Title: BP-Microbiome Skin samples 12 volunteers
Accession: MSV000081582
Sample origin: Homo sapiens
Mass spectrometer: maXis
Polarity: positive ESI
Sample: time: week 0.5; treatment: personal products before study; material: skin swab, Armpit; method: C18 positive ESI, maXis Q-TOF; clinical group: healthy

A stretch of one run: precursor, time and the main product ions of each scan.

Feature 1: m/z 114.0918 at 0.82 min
strong (>30%): 83.2596 114.0924

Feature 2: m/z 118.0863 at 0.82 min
strong (>30%): 118.0865
medium (5-30%): 117.0922 117.9651
weak (<5%): 117.1568

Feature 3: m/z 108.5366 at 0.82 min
strong (>30%): 97.0261 98.5109
weak (<5%): 82.9696

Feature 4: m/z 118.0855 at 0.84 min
strong (>30%): 118.0864
medium (5-30%): 108.7782

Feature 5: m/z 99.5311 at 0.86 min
strong (>30%): 88.0222 90.5241 97.0261 99.5290

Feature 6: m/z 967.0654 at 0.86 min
strong (>30%): 922.0146
medium (5-30%): 114.1063 247.9270 321.9220 340.9458 593.9221 677.9706 801.9818 813.8251 923.0105

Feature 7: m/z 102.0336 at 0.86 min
strong (>30%): 88.0222

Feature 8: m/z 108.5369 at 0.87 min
strong (>30%): 90.9482 98.0136
medium (5-30%): 96.0067

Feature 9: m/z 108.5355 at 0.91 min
strong (>30%): 98.5114
medium (5-30%): 86.9993

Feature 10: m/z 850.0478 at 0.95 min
strong (>30%): 246.9293 552.0204 808.0029 850.0486
medium (5-30%): 232.9263 315.9433 363.0071 421.9419 583.9835 691.9468

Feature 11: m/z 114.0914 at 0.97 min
strong (>30%): 114.0893
weak (<5%): 76.8642

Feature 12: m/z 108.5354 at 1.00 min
strong (>30%): 87.0049 90.5278 96.0105 98.5104

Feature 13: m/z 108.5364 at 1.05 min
strong (>30%): 87.0011

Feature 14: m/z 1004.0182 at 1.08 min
strong (>30%): 157.0849 283.1459 463.1870 574.8297 599.7838 631.9769 943.9910 944.0768 944.8622 944.9865

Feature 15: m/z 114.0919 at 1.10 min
strong (>30%): 91.5369 114.0894
medium (5-30%): 86.8807

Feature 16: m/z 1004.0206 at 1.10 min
strong (>30%): 893.9623 943.9819 944.9708 945.0131 946.0055
medium (5-30%): 679.6507 752.7576 812.6910 816.8390 866.9644

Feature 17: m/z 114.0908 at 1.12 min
strong (>30%): 112.4117 114.0928

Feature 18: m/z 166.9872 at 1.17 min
strong (>30%): 84.9596 87.0438 107.0456 121.9692 139.9892 143.9685 148.9692 148.9848 151.0953 166.9910

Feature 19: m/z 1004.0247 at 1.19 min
strong (>30%): 943.9922
medium (5-30%): 445.1655 468.7227 543.8725 564.8264 615.8345 762.2175 934.8188 934.8674 944.9899

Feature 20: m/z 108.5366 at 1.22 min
strong (>30%): 98.5122

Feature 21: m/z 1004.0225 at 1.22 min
strong (>30%): 226.1081 475.0234 496.7258 806.6387 943.9903 944.9840
medium (5-30%): 636.9797 658.7878 902.9962 949.4575

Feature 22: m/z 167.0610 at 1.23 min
strong (>30%): 84.9569 131.0663 144.9601 149.0261 149.1329 149.9521 151.0949 162.0086
medium (5-30%): 84.9716 94.0725

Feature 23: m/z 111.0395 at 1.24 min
strong (>30%): 79.0159 88.0270 105.0150

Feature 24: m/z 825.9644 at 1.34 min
strong (>30%): 359.9045 465.9811 470.9119 494.9198 545.9843 634.5587 786.8759 789.8733 791.6062 825.9655

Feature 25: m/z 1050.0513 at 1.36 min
strong (>30%): 114.1190 125.0289 129.0502 129.0892 132.1159 763.8815 968.1763 1006.0176 1038.6498
medium (5-30%): 759.0869

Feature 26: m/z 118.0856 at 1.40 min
strong (>30%): 118.0860
medium (5-30%): 103.9158

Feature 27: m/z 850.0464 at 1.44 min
strong (>30%): 245.9431 807.9992 809.0134 850.0439
medium (5-30%): 223.0912 254.9752 449.0367 584.9591 692.6635 696.0055

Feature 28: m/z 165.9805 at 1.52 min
strong (>30%): 87.0475 102.9714 130.9638 131.0708 132.0695

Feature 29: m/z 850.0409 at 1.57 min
strong (>30%): 807.9987
medium (5-30%): 175.0336 257.9741 303.9359 317.9463 563.9711 657.8738 677.0095 809.0026 850.0439

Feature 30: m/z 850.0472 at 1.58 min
strong (>30%): 808.0016 809.0082
medium (5-30%): 246.9230 252.9729 258.9554 289.9906 329.9790 394.9627 485.0974 545.9512

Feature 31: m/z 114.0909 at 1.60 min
strong (>30%): 114.0916
medium (5-30%): 95.8898

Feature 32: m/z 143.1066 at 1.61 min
strong (>30%): 85.0641 88.0240 125.0957 143.1049

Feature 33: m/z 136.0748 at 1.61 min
strong (>30%): 116.9631 119.0449 136.0747

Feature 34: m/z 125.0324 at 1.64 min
strong (>30%): 83.0565 84.9587 97.1025 125.0318
medium (5-30%): 107.9752
weak (<5%): 77.9012

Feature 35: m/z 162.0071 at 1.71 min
strong (>30%): 84.9588 99.0813 107.0847 115.0064 120.9832 125.9873 127.0488 138.9983 139.9845 150.0447

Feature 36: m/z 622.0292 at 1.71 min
strong (>30%): 268.9806 282.8986 309.0313 331.9521 336.9456 359.0376 420.6610 458.9870 622.0277
medium (5-30%): 137.0575

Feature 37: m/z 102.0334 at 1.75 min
strong (>30%): 79.0159 88.0227 97.0281

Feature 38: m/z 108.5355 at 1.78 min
strong (>30%): 98.5132
medium (5-30%): 96.3790 98.0097 105.0129

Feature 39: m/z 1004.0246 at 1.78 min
strong (>30%): 594.8526 783.8672 827.2467 883.9869 921.9657 943.9908 945.0007
medium (5-30%): 592.7792 864.7475 944.0684

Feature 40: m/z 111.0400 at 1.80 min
strong (>30%): 88.0222 98.1317 99.0120 108.0166

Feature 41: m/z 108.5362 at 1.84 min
strong (>30%): 98.5112 107.0210
medium (5-30%): 98.6030 99.0516 99.5250
weak (<5%): 91.4038

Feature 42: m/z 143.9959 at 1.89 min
strong (>30%): 84.9569 98.9547 111.0332 125.9777 138.9960

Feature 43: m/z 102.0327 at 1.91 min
strong (>30%): 96.4982

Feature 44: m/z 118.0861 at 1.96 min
strong (>30%): 118.0838
medium (5-30%): 114.7102 115.9678

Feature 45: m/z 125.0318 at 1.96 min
strong (>30%): 92.5229 96.6115 125.0336

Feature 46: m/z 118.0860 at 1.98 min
strong (>30%): 118.0850
medium (5-30%): 81.7176

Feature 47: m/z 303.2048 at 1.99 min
strong (>30%): 113.0611 140.0856 143.1040 175.0312 193.0437 203.1038 239.0586 241.1378 245.8903 250.9033

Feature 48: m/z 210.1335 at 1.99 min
strong (>30%): 135.0771 149.0577 151.0765 175.0987 177.0622 195.1202

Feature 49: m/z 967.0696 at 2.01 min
strong (>30%): 922.0122
medium (5-30%): 321.9329 372.9183 541.8813 565.9601 574.9065 677.9886 830.0685 898.7125 925.0110

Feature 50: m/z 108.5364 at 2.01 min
strong (>30%): 84.5927 98.5130

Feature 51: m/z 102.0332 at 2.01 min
strong (>30%): 88.0221 92.0417 97.0296

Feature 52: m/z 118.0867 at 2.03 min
strong (>30%): 118.0883

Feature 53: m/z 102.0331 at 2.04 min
strong (>30%): 79.0160 88.0204 97.0261
medium (5-30%): 85.0285

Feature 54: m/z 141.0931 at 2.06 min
strong (>30%): 97.9861 98.0609 100.9522 116.9783 125.0601

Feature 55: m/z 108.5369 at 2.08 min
strong (>30%): 76.8956 87.0030 89.9518 96.0105

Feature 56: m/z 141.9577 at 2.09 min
strong (>30%): 90.5259 123.0782 125.0044
medium (5-30%): 99.5428

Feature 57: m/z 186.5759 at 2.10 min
strong (>30%): 169.0085 175.0714 178.0715
medium (5-30%): 110.0634 122.0219 142.0193 142.0880 157.0276 166.0632 171.9754

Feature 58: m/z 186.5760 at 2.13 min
strong (>30%): 166.0624 175.0687
medium (5-30%): 123.0784 133.0815 151.0693 157.0079 165.0404 175.9874

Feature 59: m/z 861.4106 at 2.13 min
strong (>30%): 587.2601
medium (5-30%): 183.0433 245.0340 251.1082 286.1010 329.1117 450.1845 501.1913 588.2700 591.2357

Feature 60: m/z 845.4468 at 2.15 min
strong (>30%): 297.1436
medium (5-30%): 275.1631 279.1322 298.1455 571.2904 572.2952 588.2499
weak (<5%): 257.1509 573.2830 587.2570
